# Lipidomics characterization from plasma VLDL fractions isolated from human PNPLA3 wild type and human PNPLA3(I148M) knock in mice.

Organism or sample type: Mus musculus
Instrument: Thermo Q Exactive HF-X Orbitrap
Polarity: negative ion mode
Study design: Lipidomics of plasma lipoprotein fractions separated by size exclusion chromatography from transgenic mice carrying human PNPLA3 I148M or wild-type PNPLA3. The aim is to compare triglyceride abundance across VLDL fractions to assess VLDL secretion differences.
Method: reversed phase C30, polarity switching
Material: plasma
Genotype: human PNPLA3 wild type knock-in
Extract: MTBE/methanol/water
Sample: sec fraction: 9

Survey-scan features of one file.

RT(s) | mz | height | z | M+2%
109 | 490.8585 | 5.1e4 | - | -
110 | 248.8279 | 7.1e4 | - | -
112 | 248.9431 | 1.7e5 | - | -
112 | 794.9511 | 7.4e4 | - | -
116 | 239.0672 | 5.0e4 | - | -
117 | 514.9216 | 7.0e4 | - | -
117 | 656.8226 | 6.0e4 | - | -
117 | 506.8732 | 5.5e4 | - | -
118 | 204.9566 | 6.3e4 | - | -
119 | 248.9370 | 9.7e4 | - | -
119 | 486.9524 | 4.9e4 | - | -
120 | 242.1766 | 6.1e4 | - | -
122 | 224.9683 | 9.6e4 | - | -
122 | 356.9141 | 5.8e4 | - | -
125 | 540.9239 | 5.3e4 | - | -
125 | 346.9969 | 5.1e4 | - | -
126 | 624.8586 | 6.0e4 | - | -
126 | 250.1599 | 5.9e4 | - | -
126 | 247.7954 | 5.3e4 | - | -
126 | 642.8070 | 5.0e4 | - | -
126 | 249.1499 | 5.0e4 | - | -
127 | 283.1917 | 9.0e4 | - | -
128 | 248.9407 | 2.1e5 | - | -
128 | 249.1185 | 6.9e4 | - | -
128 | 297.9855 | 5.0e4 | - | -
129 | 229.0080 | 6.9e4 | - | -
130 | 492.8560 | 5.5e4 | - | -
130 | 376.0680 | 4.8e4 | - | -
131 | 249.0023 | 1.6e5 | - | -
133 | 224.9655 | 9.0e4 | - | -
135 | 244.0556 | 5.1e4 | - | -
136 | 582.9090 | 6.7e4 | - | -
136 | 640.8101 | 5.5e4 | - | -
137 | 304.9145 | 5.7e4 | - | -
138 | 249.0054 | 2.0e5 | - | -
138 | 248.9495 | 1.6e5 | - | -
138 | 250.9807 | 1.3e5 | - | -
138 | 248.9376 | 1.2e5 | - | -
138 | 224.9680 | 1.0e5 | - | -
138 | 362.8760 | 8.2e4 | - | -
